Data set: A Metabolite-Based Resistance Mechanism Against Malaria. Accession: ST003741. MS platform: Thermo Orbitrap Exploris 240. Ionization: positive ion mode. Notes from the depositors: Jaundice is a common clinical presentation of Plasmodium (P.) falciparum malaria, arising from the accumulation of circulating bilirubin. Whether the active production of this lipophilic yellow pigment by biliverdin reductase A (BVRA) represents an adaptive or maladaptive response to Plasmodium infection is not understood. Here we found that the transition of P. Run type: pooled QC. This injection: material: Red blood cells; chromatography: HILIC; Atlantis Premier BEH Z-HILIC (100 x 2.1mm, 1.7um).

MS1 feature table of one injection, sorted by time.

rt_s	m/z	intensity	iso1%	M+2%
959	760.199	2.8e5	-	-
959	893.819	2.6e5	-	-
959	88.562	2.3e5	-	-
959	858.338	2.1e5	-	-
959	757.752	1.8e5	-	-
959	886.583	1.7e5	-	-
959	813.214	1.7e5	-	-
959	850.613	1.6e5	-	-
959	60.044	1.4e5	-	-
959	139.123	1.3e5	-	-
959	802.154	1.3e5	-	-
960	842.444	4.8e5	-	-
960	894.054	4.0e5	-	-
960	779.518	3.8e5	-	-
960	837.996	3.4e5	-	-
960	794.104	3.3e5	77	-
960	885.631	3.1e5	-	-
960	840.110	2.6e5	-	-
960	837.886	2.4e5	-	-
960	892.233	2.2e5	-	-
960	799.685	2.1e5	-	-
960	846.550	1.9e5	125	-
960	723.431	1.8e5	-	-
960	849.276	1.5e5	-	-
960	779.973	1.4e5	-	-
960	882.241	1.4e5	-	-
961	893.995	3.8e5	-	-
961	894.171	3.3e5	-	-
961	894.526	3.1e5	-	-
961	839.443	2.1e5	-	-
961	890.292	1.8e5	-	-
962	840.277	6.1e5	-	-
962	838.609	3.1e5	-	-
962	837.331	2.6e5	-	-
962	885.742	2.2e5	-	-
962	837.052	2.1e5	-	-
962	759.848	1.5e5	-	-
963	841.999	4.3e5	-	-
963	723.335	3.7e5	-	-
963	797.737	3.5e5	-	-
963	805.793	2.0e5	-	-
963	793.153	1.9e5	-	-
963	755.098	1.9e5	-	-
963	858.449	1.6e5	-	-
963	758.701	1.5e5	-	-
963	890.231	1.4e5	-	-
964	850.448	3.2e5	-	-
964	889.526	3.1e5	-	-
964	797.684	2.7e5	-	-
964	802.260	2.1e5	-	-
964	428.036	1.6e5	-	-
964	892.646	1.4e5	-	-
965	838.053	4.2e5	-	-
965	800.155	4.0e5	-	-
965	758.550	3.5e5	-	-
965	839.832	3.0e5	-	-
965	850.056	2.1e5	-	-
965	889.115	1.3e5	-	-
966	796.104	4.1e5	-	-
966	802.472	1.6e5	-	-
966	836.440	1.1e5	-	-
967	838.886	5.8e5	-	-
967	886.468	2.2e5	-	-
967	721.049	2.1e5	-	-
967	889.292	1.8e5	-	-
967	839.942	1.7e5	-	-
967	887.762	1.5e5	-	-
968	794.262	3.2e5	-	-
968	894.113	3.1e5	-	-
968	779.791	3.0e5	-	-
968	840.778	2.6e5	-	-
968	799.892	2.6e5	-	-
968	378.057	2.5e5	-	-
968	837.273	2.5e5	93	-
968	793.367	1.8e5	-	-
969	779.700	3.8e5	-	-
969	723.192	3.3e5	-	-
969	794.050	3.2e5	-	-
969	896.644	1.9e5	-	-
969	850.113	1.3e5	-	-
969	800.630	1.3e5	-	-
970	840.221	5.5e5	-	-
970	844.550	5.1e5	-	-
970	887.997	3.3e5	47	-
970	795.630	3.3e5	-	-
970	841.944	3.2e5	-	-
970	721.526	3.2e5	-	-
970	756.499	3.0e5	-	-
970	802.366	2.3e5	-	-
970	721.574	2.3e5	-	-
970	892.352	2.0e5	-	-
970	885.291	1.7e5	-	-
970	758.450	1.7e5	-	-
970	88.550	1.5e5	-	-
970	793.049	1.5e5	-	-
970	837.330	1.3e5	-	-
970	98.981	1.2e5	-	-
971	891.294	5.2e5	-	-
971	838.721	3.9e5	-	-
971	794.788	3.8e5	-	-
971	795.473	2.7e5	-	-
971	837.220	2.3e5	-	-
971	896.290	2.2e5	-	-
971	882.520	2.2e5	-	-
971	795.210	1.9e5	-	-
971	186.981	1.6e5	-	-
971	754.447	1.2e5	-	-
971	136.061	1.1e5	-	-
972	799.580	6.4e5	-	-
972	800.049	5.5e5	-	-
972	796.737	4.7e5	-	-
972	846.774	3.2e5	-	-
972	839.388	3.1e5	100	-
972	840.833	2.9e5	-	-
972	896.703	2.7e5	-	-
972	888.467	2.2e5	-	-
972	839.277	2.0e5	162	-
972	887.172	1.7e5	-	-
972	759.602	6.3e5	-	-
972	842.222	4.7e5	-	-
972	797.842	3.6e5	-	-
972	759.701	3.5e5	-	-
972	837.830	2.2e5	-	-
972	688.502	1.8e5	-	-
972	754.297	1.6e5	-	-
973	794.631	4.0e5	-	-
973	796.684	3.4e5	-	-
973	843.055	2.3e5	-	-
973	837.441	2.2e5	87	-
973	858.170	1.9e5	-	-
973	801.206	1.6e5	-	-
973	805.845	1.3e5	-	-
974	844.329	4.7e5	-	-
974	838.776	4.2e5	-	-
974	892.470	3.4e5	-	-
974	799.944	3.3e5	-	-
974	850.504	3.3e5	-	-
974	723.144	3.0e5	-	-
974	896.585	2.4e5	-	-
974	896.878	2.0e5	-	-
974	892.528	1.8e5	-	-
974	857.870	1.8e5	-	-
974	888.760	1.8e5	-	-
974	199.180	1.3e5	-	-
975	796.210	6.4e5	-	-
975	838.384	3.8e5	-	-
975	839.053	3.5e5	88	-
975	838.497	2.9e5	-	-
975	802.418	2.7e5	-	-
975	760.349	2.4e5	-	-
975	760.249	2.2e5	-	-
975	850.614	2.1e5	-	-
975	888.644	2.1e5	-	-
975	843.109	1.8e5	-	-
975	889.233	1.7e5	-	-
975	794.472	1.6e5	-	-
976	721.144	4.6e5	-	-
976	890.293	3.3e5	-	-
976	886.526	2.4e5	-	-
976	894.290	2.3e5	-	-
977	838.943	5.9e5	-	-
977	891.353	3.1e5	-	-
977	793.841	2.6e5	-	-
977	758.600	2.3e5	-	-
977	845.719	2.3e5	-	-
977	793.208	2.2e5	-	-
977	88.574	2.1e5	-	-
977	144.957	1.2e5	-	-
977	93.507	1.0e5	-	-
978	796.420	5.6e5	-	-
978	800.101	3.5e5	-	-
978	846.886	3.4e5	-	-
978	839.666	2.6e5	-	-
978	850.057	2.2e5	-	-
978	760.147	2.2e5	-	-
978	758.250	2.1e5	-	-
978	890.176	2.0e5	-	-
978	794.525	1.8e5	-	-
979	797.527	5.6e5	-	-
979	893.936	4.5e5	-	-
979	794.999	3.1e5	-	-
979	837.942	3.0e5	100	-
979	892.820	2.5e5	-	-
979	794.155	2.5e5	-	-
979	894.466	2.3e5	-	-
979	882.299	2.1e5	-	-
979	839.223	2.0e5	-	-
980	844.385	5.8e5	-	-
980	794.683	3.2e5	-	-
980	805.687	2.9e5	-	-
980	755.150	2.7e5	-	-
980	802.153	2.7e5	-	-
980	799.787	2.5e5	-	-
980	688.592	2.4e5	-	-
980	688.638	2.0e5	-	-
980	714.725	1.7e5	-	-
980	887.702	1.6e5	-	-
980	882.409	1.6e5	-	-
980	758.000	1.5e5	-	-
980	836.774	1.2e5	-	-
981	721.430	4.4e5	-	-
981	721.001	2.6e5	-	-
981	843.220	2.6e5	-	-
981	882.689	2.3e5	-	-
981	850.559	2.3e5	-	-
981	885.686	2.3e5	-	-
981	846.385	2.3e5	-	-
981	889.055	1.9e5	-	-
981	758.350	1.8e5	-	-
981	893.703	1.8e5	-	-
981	845.660	1.7e5	-	-
981	839.333	1.7e5	-	-
982	844.440	5.0e5	33	-
982	887.232	3.3e5	-	-
982	846.942	3.1e5	-	-
982	721.048	2.7e5	-	-
982	723.431	2.4e5	-	-
982	886.466	2.0e5	-	-
982	887.172	1.5e5	-	-
982	759.998	1.4e5	-	-
982	203.223	1.2e5	-	-
983	894.406	3.6e5	-	-
983	839.889	2.9e5	-	-
983	805.477	2.5e5	-	-
983	840.110	2.4e5	-	-
983	795.368	2.1e5	-	-
983	802.471	2.0e5	-	-
983	801.154	1.9e5	-	-
983	890.234	1.6e5	-	-
983	887.879	1.5e5	-	-
983	848.052	1.4e5	-	-
983	98.968	1.4e5	-	-
983	885.909	1.2e5	-	-
983	723.950	1.1e5	-	-
983	889.645	4.6e5	-	-
983	840.666	4.5e5	-	-
983	796.052	4.3e5	-	-
983	759.099	3.2e5	-	-
983	887.526	2.9e5	-	-
983	887.997	2.9e5	-	-
983	894.289	2.7e5	-	-
983	837.276	2.6e5	-	-
983	795.579	2.4e5	-	-
983	847.107	2.4e5	-	-
983	882.465	2.3e5	-	-
983	794.418	1.7e5	-	-
983	793.312	1.5e5	-	-
984	890.352	5.0e5	-	-
984	794.841	4.4e5	-	-
984	805.582	4.0e5	-	-
984	799.736	3.0e5	-	-
984	756.400	2.4e5	-	-
984	800.260	2.2e5	-	-
984	793.946	2.1e5	-	-
984	858.393	2.1e5	-	-
984	802.630	1.8e5	-	-
984	843.164	1.8e5	-	-
984	757.951	1.7e5	-	-
985	794.893	4.9e5	-	-
985	888.114	3.6e5	67	-
985	893.760	2.3e5	-	-
985	886.584	1.9e5	-	-
985	801.312	1.8e5	-	-
985	887.821	1.7e5	-	-
985	759.752	1.7e5	-	-
985	98.974	1.4e5	-	-
985	756.750	1.1e5	-	-
986	889.822	5.3e5	-	-
986	838.442	2.9e5	-	-
986	760.097	2.6e5	-	-
986	885.797	2.3e5	-	-
986	858.171	2.2e5	-	-
986	758.700	2.1e5	-	-
986	151.096	1.0e5	-	-
987	842.166	4.7e5	-	-
987	799.052	4.3e5	-	-
987	896.467	3.6e5	-	-
987	756.499	3.5e5	-	-
987	797.631	2.4e5	-	-
987	760.049	2.1e5	-	-
987	836.330	2.0e5	-	-
987	836.276	1.9e5	-	-
987	896.407	1.9e5	-	-
987	757.750	1.8e5	-	-
987	98.961	1.4e5	-	-
988	889.528	3.4e5	-	-
988	840.832	3.4e5	-	-
988	882.520	2.5e5	-	-
988	846.663	2.2e5	-	-
988	813.110	2.0e5	-	-
988	754.950	2.0e5	-	-
988	802.155	1.7e5	-	-
989	757.701	5.0e5	-	-
989	759.201	4.6e5	-	-
989	850.448	3.7e5	-	-
989	794.208	3.3e5	-	-
989	798.842	2.7e5	-	-
989	779.335	2.6e5	-	-
989	756.450	2.5e5	75	-
989	891.411	2.4e5	-	-
989	850.501	2.3e5	-	-
989	756.701	2.1e5	-	-
989	887.113	2.1e5	-	-
989	885.408	2.1e5	-	-
989	888.822	1.9e5	-	-
989	88.580	1.8e5	-	-
989	845.718	1.4e5	-	-
990	843.275	4.2e5	-	-
990	837.608	2.4e5	-	-
990	798.685	2.4e5	-	-
990	888.526	2.1e5	-	-
990	723.144	1.9e5	-	-
990	688.457	1.8e5	-	-
990	794.366	1.6e5	-	-
991	799.997	3.6e5	-	-
991	721.096	3.1e5	-	-
991	794.261	2.9e5	-	-
991	893.878	2.9e5	-	-
991	882.575	2.5e5	-	-
991	837.496	2.3e5	-	-
991	886.349	2.1e5	-	-
991	758.750	2.0e5	-	-
991	858.226	2.0e5	-	-
991	801.471	2.0e5	-	-
991	802.366	1.8e5	-	-
991	896.586	1.8e5	-	-
992	889.881	4.7e5	-	-
992	805.634	2.9e5	-	-
992	805.739	2.3e5	-	-
992	889.467	2.1e5	-	-
992	836.386	1.5e5	-	-
993	799.105	5.9e5	-	-
993	889.585	2.8e5	-	-
993	850.111	2.4e5	-	-
993	846.496	1.3e5	-	-
994	799.684	3.6e5	-	-
994	797.789	3.5e5	-	-
994	838.610	2.8e5	-	-
994	794.472	2.7e5	-	-
994	882.465	2.2e5	-	-
994	896.643	2.1e5	-	-
994	793.051	1.7e5	-	-
994	721.573	1.6e5	-	-
994	305.303	1.1e5	-	-
995	840.165	4.4e5	-	-
995	844.218	3.8e5	31	-
995	843.000	3.7e5	-	-
995	723.383	3.6e5	-	-
995	805.687	2.3e5	-	-
995	848.274	2.3e5	-	-
995	847.996	2.2e5	-	-
995	794.314	2.0e5	-	-
995	839.331	1.9e5	160	-
995	795.313	1.8e5	-	-
995	793.840	1.8e5	-	-
995	801.047	1.6e5	-	-
995	892.705	1.3e5	-	-
995	888.997	3.4e5	-	-
995	838.553	3.3e5	-	-
995	837.164	3.2e5	-	-
995	799.892	2.7e5	-	-
995	796.526	2.6e5	-	-
995	795.420	2.6e5	-	-
995	798.945	2.1e5	-	-
995	885.350	2.0e5	-	-
995	794.156	1.9e5	-	-
995	794.524	1.9e5	-	-
995	755.949	1.1e5	-	-
996	800.208	4.1e5	-	-
996	887.349	2.8e5	-	-
996	837.331	2.4e5	-	-
996	895.287	2.0e5	-	-
996	896.819	1.7e5	-	-
996	836.442	1.5e5	-	-
997	887.407	2.7e5	-	-
997	756.451	1.9e5	-	-
997	888.586	1.7e5	-	-
997	837.275	1.7e5	-	-
997	795.207	1.6e5	-	-
998	845.885	2.7e5	-	-
998	801.680	2.4e5	-	-
998	894.468	1.7e5	-	-
999	759.551	6.3e5	-	-
999	844.775	3.6e5	91	-
999	796.474	2.7e5	-	-
999	845.718	2.7e5	-	-
999	840.053	1.9e5	-	-
1000	759.501	6.5e5	-	-
1000	757.602	5.5e5	75	-
1000	758.250	4.9e5	-	-
1000	846.164	4.3e5	-	-
1000	840.888	3.1e5	-	-
1000	896.290	2.9e5	-	-
1000	857.167	2.9e5	-	-
1000	892.527	2.6e5	-	-
1000	801.997	2.5e5	-	-
1000	802.416	2.1e5	-	-
1000	858.394	1.8e5	-	-
1001	797.894	4.6e5	-	-
1001	804.418	2.4e5	-	-
